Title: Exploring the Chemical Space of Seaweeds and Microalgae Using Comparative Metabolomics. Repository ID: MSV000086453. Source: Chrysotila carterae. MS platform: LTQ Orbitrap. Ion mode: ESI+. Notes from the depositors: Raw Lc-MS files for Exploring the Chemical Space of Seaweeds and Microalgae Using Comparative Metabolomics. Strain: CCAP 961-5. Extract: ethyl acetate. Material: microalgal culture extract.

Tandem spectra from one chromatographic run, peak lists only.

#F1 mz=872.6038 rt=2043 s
544.3641 1.00
828.6141 0.30
545.3673 0.27
829.6172 0.13
562.3753 0.11
798.6011 0.03
563.3764 0.03
448.4249 0.02
252.2387 0.02
645.7318 0.02
803.6472 0.02
726.5861 0.01
472.9840 0.01
353.8703 0.01
705.7957 0.01
867.5831 0.01
868.1897 0.01
545.6324 0.01
532.5267 0.01
301.1354 0.01
302.7109 0.01
774.0403 0.01
743.2964 0.01
603.4485 0.01
656.5120 0.01
448.6998 0.01
678.9476 0.01

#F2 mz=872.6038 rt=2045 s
544.3641 1.00
545.3672 0.31
828.6146 0.27
829.6174 0.14
562.3749 0.10
546.3704 0.04
563.3772 0.04
830.6230 0.03
448.4237 0.02
389.4384 0.02
645.7367 0.02
803.6528 0.02
520.5274 0.01
473.0197 0.01
538.1920 0.01
337.0645 0.01
545.2928 0.01
436.2339 0.01
563.0057 0.01
543.8199 0.01
311.8876 0.01
373.7403 0.01
302.7350 0.01

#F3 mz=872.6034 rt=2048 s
544.3644 1.00
828.6144 0.26
545.3676 0.24
829.6176 0.13
562.3761 0.10
563.3761 0.03
448.4214 0.03
645.7264 0.02
799.6038 0.02
798.5954 0.02
803.6595 0.01
617.4385 0.01
538.1108 0.01
302.6919 0.01
389.4157 0.01
284.0754 0.01
391.1222 0.01
848.8096 0.01
692.2535 0.01
504.6147 0.01
572.6956 0.01
302.0875 0.01

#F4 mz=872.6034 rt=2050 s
544.3643 1.00
545.3672 0.30
828.6139 0.24
829.6187 0.14
562.3751 0.12
830.6188 0.03
563.3774 0.02
448.4439 0.02
546.3726 0.02
645.7609 0.02
803.6566 0.01
530.3486 0.01
389.4445 0.01
798.6039 0.01
538.1747 0.01
778.3765 0.01
763.9698 0.01
740.6082 0.01

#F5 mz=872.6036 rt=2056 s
544.3641 1.00
545.3672 0.30
828.6140 0.26
829.6180 0.14
562.3748 0.12
563.3785 0.04
830.6237 0.03
546.3712 0.03
448.4531 0.02
798.6036 0.02
645.7674 0.02
667.1967 0.01
305.3543 0.01
385.2185 0.01
282.9492 0.01
375.6866 0.01
430.1862 0.01

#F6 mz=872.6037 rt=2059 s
544.3643 1.00
828.6140 0.28
545.3674 0.26
829.6183 0.14
562.3747 0.11
563.3787 0.03
448.4481 0.03
645.7660 0.02
389.4624 0.02
803.6541 0.02
544.9139 0.01
798.6046 0.01
252.2509 0.01
726.6237 0.01
727.7487 0.01
382.3209 0.01
691.2501 0.01
696.1655 0.01
473.0078 0.01
511.2293 0.01

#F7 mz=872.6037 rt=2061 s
544.3643 1.00
545.3676 0.32
828.6142 0.26
829.6166 0.14
562.3751 0.11
546.3698 0.04
830.6224 0.03
563.3802 0.02
472.9628 0.02
448.4301 0.02
798.6024 0.02
645.7395 0.02
246.2943 0.01
247.0360 0.01
593.8192 0.01
716.4507 0.01
595.9423 0.01
825.2001 0.01
859.4398 0.01
494.9407 0.01
648.9370 0.01
240.8996 0.01
508.1143 0.01
278.1062 0.01
290.9747 0.01
455.3251 0.01

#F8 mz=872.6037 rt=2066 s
544.3644 1.00
545.3680 0.30
828.6144 0.25
829.6181 0.14
562.3748 0.11
563.3789 0.04
546.3707 0.03
830.6202 0.03
448.4468 0.02
803.6544 0.02
645.7578 0.02
652.6982 0.01
617.8224 0.01
538.1871 0.01
389.4398 0.01
869.7552 0.01
726.5972 0.01
276.8434 0.01
338.0103 0.01
635.2343 0.01
611.5624 0.01
597.5627 0.01
548.4498 0.01
258.1677 0.01

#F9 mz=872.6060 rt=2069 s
544.3646 1.00
828.6142 0.24
545.3672 0.24
829.6169 0.12
562.3755 0.10
448.4606 0.03
563.3798 0.03
803.6521 0.03
798.6021 0.02
389.4546 0.02
841.3590 0.02
238.0735 0.02
645.7809 0.02
292.7826 0.01
819.1308 0.01
294.1913 0.01
716.8651 0.01
333.9903 0.01
601.7068 0.01
634.4268 0.01
543.0939 0.01
608.1924 0.01
607.8384 0.01
505.1783 0.01
407.2169 0.01
341.3498 0.01
808.7609 0.01
544.3225 0.01
479.1344 0.01
545.9110 0.01
719.3401 0.01

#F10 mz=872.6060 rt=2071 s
544.3647 1.00
545.3680 0.33
828.6149 0.24
829.6180 0.16
562.3763 0.11
563.3793 0.05
830.6150 0.04
546.3688 0.04
645.7774 0.02
448.4576 0.02
252.2576 0.02
803.6459 0.02
448.4818 0.02
761.3685 0.02
617.7934 0.02
435.0127 0.01
783.7512 0.01
843.4773 0.01
565.9248 0.01
340.9980 0.01
863.3268 0.01
563.9357 0.01
745.0207 0.01
796.4160 0.01
288.1081 0.01
523.0989 0.01
297.1716 0.01
813.9554 0.01
813.9937 0.01

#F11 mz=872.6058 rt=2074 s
544.3645 1.00
545.3678 0.26
828.6139 0.24
829.6178 0.14
562.3752 0.11
448.4699 0.04
563.3792 0.03
803.6574 0.03
645.7978 0.03
798.6064 0.02
418.9958 0.02
576.1038 0.02
473.0086 0.02
601.7266 0.02
410.1882 0.02
769.8286 0.02
388.8076 0.02
484.3697 0.02
694.1000 0.02
396.1196 0.01

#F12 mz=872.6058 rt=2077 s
544.3645 1.00
545.3679 0.34
828.6143 0.25
829.6179 0.14
562.3757 0.13
546.3699 0.05
448.4590 0.03
563.3807 0.03
830.6313 0.03
803.6542 0.02
645.7838 0.02
619.6280 0.02
552.2664 0.02
598.3067 0.02
654.2287 0.02
865.4189 0.02
419.0097 0.02
572.7622 0.02
418.9845 0.01

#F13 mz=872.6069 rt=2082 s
544.3647 1.00
545.3679 0.33
828.6143 0.27
562.3751 0.13
829.6180 0.12
448.4775 0.05
830.6220 0.05
546.3740 0.03
803.6588 0.03
645.8081 0.03
789.7290 0.03
389.4282 0.03
716.5115 0.03
473.0190 0.03
591.9077 0.02
256.3037 0.02
762.2870 0.02
664.6376 0.02
500.8945 0.02
284.8103 0.02
268.9057 0.02
491.2437 0.02
590.1102 0.02
258.0695 0.02
801.5153 0.02

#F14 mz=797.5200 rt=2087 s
521.3098 1.00
517.2789 0.65
522.3132 0.25
519.2945 0.20
518.2824 0.15
520.2974 0.05
737.4980 0.04
738.5012 0.02
635.4640 0.02
448.4640 0.01
521.8273 0.01

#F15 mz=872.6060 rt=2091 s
544.3651 1.00
545.3672 0.35
828.6156 0.25
829.6208 0.12
562.3737 0.11
645.7795 0.11
448.4557 0.09
389.4086 0.08
803.6573 0.08
252.2568 0.07
648.9089 0.06
283.2147 0.05
541.4664 0.05
841.4462 0.05
288.7622 0.05
459.3924 0.05
343.8225 0.05
250.1478 0.05
583.4334 0.04
411.7862 0.04
428.4272 0.04
417.4234 0.04
408.0491 0.04
344.0930 0.04
625.3375 0.04
699.2363 0.04

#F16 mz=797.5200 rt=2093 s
521.3094 1.00
517.2786 0.72
522.3129 0.23
518.2820 0.18
519.2943 0.14
520.2970 0.04
737.4980 0.03
738.5029 0.02
635.4640 0.01
521.8258 0.01
522.5037 0.01
448.4652 0.01

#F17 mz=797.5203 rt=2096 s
521.3096 1.00
517.2786 0.82
522.3129 0.24
518.2819 0.19
519.2943 0.13
737.4999 0.03
520.2969 0.03
738.5004 0.02
521.8288 0.01
635.4639 0.01
517.7874 0.01

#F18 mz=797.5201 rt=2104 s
521.3096 1.00
517.2786 0.97
522.3132 0.25
518.2819 0.22
519.2947 0.08
737.4973 0.03
520.2986 0.02
738.5015 0.02
635.4646 0.02
448.4747 0.01
522.5082 0.01
521.8286 0.01
709.7231 0.01
389.4391 0.01
652.6382 0.01
516.7687 0.01

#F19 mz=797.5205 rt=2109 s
517.2755 1.00
521.3066 0.98
522.3099 0.24
518.2787 0.23
519.2920 0.08
737.4932 0.04
448.4568 0.02
645.7711 0.02
517.7850 0.02
389.4116 0.01
635.4578 0.01
391.2843 0.01
709.7178 0.01
520.7902 0.01
738.4948 0.01
400.9461 0.01
293.3379 0.01

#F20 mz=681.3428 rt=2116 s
519.2911 1.00
520.2947 0.22
518.2785 0.16
405.1353 0.15
203.8011 0.12
347.0939 0.09
448.4417 0.04
406.1370 0.03
200.9131 0.03
203.8849 0.03
645.7518 0.03
517.2759 0.03
472.9742 0.02
418.9641 0.02
556.2330 0.02
365.9051 0.02
253.9552 0.02
436.0723 0.02
365.2713 0.02
483.9047 0.02
179.9588 0.02
255.9911 0.02
252.2495 0.02
472.4451 0.02
251.0133 0.02
275.2881 0.02
257.7542 0.02
238.0709 0.02
478.3874 0.02
225.8658 0.02
495.7475 0.02
540.1766 0.02
302.7659 0.02
241.2434 0.02
431.0833 0.01

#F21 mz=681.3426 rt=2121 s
519.2911 1.00
520.2942 0.26
518.2797 0.21
203.8017 0.17
405.1351 0.15
347.0937 0.09
645.7341 0.06
389.4256 0.06
448.4273 0.06
252.2393 0.05
473.0168 0.04
200.9120 0.04
406.1377 0.04
538.1885 0.04
228.9082 0.04
573.9312 0.04
419.0060 0.04
566.8542 0.04
250.1901 0.03
340.0951 0.03
296.0163 0.03
397.0262 0.03
255.2657 0.03
336.9035 0.03
516.1247 0.03
203.8835 0.03
536.2433 0.03
641.8154 0.03
312.9918 0.03
585.3307 0.03
263.9048 0.03
238.8251 0.03
347.0015 0.03
214.9435 0.03

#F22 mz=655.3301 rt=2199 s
493.2776 1.00
494.2809 0.21
405.1370 0.13
203.7990 0.10
347.0950 0.08
645.7239 0.03
448.4167 0.03
389.3760 0.03
200.9139 0.03
252.2352 0.03
473.0237 0.02
400.8217 0.02
227.7920 0.02
625.4854 0.02
448.4577 0.02
543.6687 0.02
231.1702 0.02
226.9404 0.02
242.1203 0.02
432.5122 0.02
268.2402 0.02
172.8400 0.01

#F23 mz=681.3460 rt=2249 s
519.2939 1.00
520.2970 0.24
203.8004 0.14
405.1376 0.13
347.0957 0.08
645.7458 0.04
389.3887 0.03
200.9150 0.03
448.4391 0.03
419.0235 0.03
203.8843 0.02
448.2898 0.02
593.1449 0.02
458.3467 0.02
476.3478 0.02
419.0430 0.02
435.1040 0.02
185.1346 0.02
293.2128 0.02
634.7255 0.02
429.9249 0.02

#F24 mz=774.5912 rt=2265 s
495.2942 1.00
519.2939 0.69
518.3495 0.52
203.8028 0.37
472.3651 0.28
496.2972 0.27
521.3109 0.26
493.2792 0.19
520.2979 0.15
730.5967 0.15
448.4213 0.15
519.3538 0.14
389.4554 0.12
645.7271 0.11
731.6010 0.10
200.9138 0.09
489.3565 0.09
203.8872 0.08
536.3589 0.08
737.7654 0.08
252.2390 0.08
578.6603 0.07
682.7614 0.07
282.2301 0.07
696.9371 0.07
530.2374 0.06
622.8875 0.06
501.3063 0.05

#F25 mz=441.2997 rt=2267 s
315.1577 1.00
203.8011 0.21
316.1613 0.14
226.9523 0.13
158.9646 0.08
389.4351 0.05
200.9143 0.05
252.2387 0.04
439.0866 0.04
265.2012 0.03
401.7461 0.03
166.1095 0.03
186.0974 0.03
110.9674 0.03
284.0078 0.03

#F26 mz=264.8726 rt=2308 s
264.8728 1.00
203.7964 0.36
246.8625 0.12
103.0763 0.06
63.0606 0.06
237.8084 0.06
84.0462 0.06
74.8759 0.06
63.0586 0.06
252.2341 0.06
199.2377 0.06
91.1171 0.06
261.9685 0.05
146.1727 0.05
64.0697 0.05

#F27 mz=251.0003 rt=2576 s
174.9923 1.00
98.9843 0.68
203.7830 0.16
200.8921 0.04
203.8678 0.03
179.0871 0.03
166.1045 0.03
138.8223 0.02
245.2656 0.02
132.1731 0.02
83.8940 0.02
107.0661 0.02
76.8881 0.02
134.8558 0.02

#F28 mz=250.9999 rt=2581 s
174.9921 1.00
98.9842 0.76
203.7849 0.17
97.8676 0.03
133.0713 0.03
154.9226 0.03
242.0645 0.03
216.8312 0.03
239.8679 0.03
71.0174 0.02
222.2343 0.02
60.9551 0.02
184.8510 0.02
58.0693 0.02
166.8198 0.02
236.7732 0.02
65.0580 0.02
88.0114 0.02

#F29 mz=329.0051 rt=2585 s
252.9967 1.00
250.9999 0.54
174.9920 0.35
176.9890 0.15
98.9841 0.13
252.0034 0.09
203.7829 0.08
195.1233 0.03
203.8669 0.02
224.9018 0.01
323.3793 0.01
200.1158 0.01
170.1873 0.01
252.2442 0.01
227.0299 0.01
119.8775 0.01
81.9192 0.01
127.8385 0.01
139.9246 0.01
251.8530 0.01
166.8293 0.01
110.1209 0.01
252.2516 0.01

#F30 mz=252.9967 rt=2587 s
98.9841 1.00
174.9920 0.70
176.9889 0.68
203.7825 0.35
200.8867 0.08
141.1726 0.06
203.8672 0.06
194.9294 0.06
176.8730 0.06
142.8774 0.06
245.9404 0.05
221.0621 0.05
124.8725 0.05
87.0093 0.05
99.9064 0.05
73.8925 0.05
66.9925 0.04
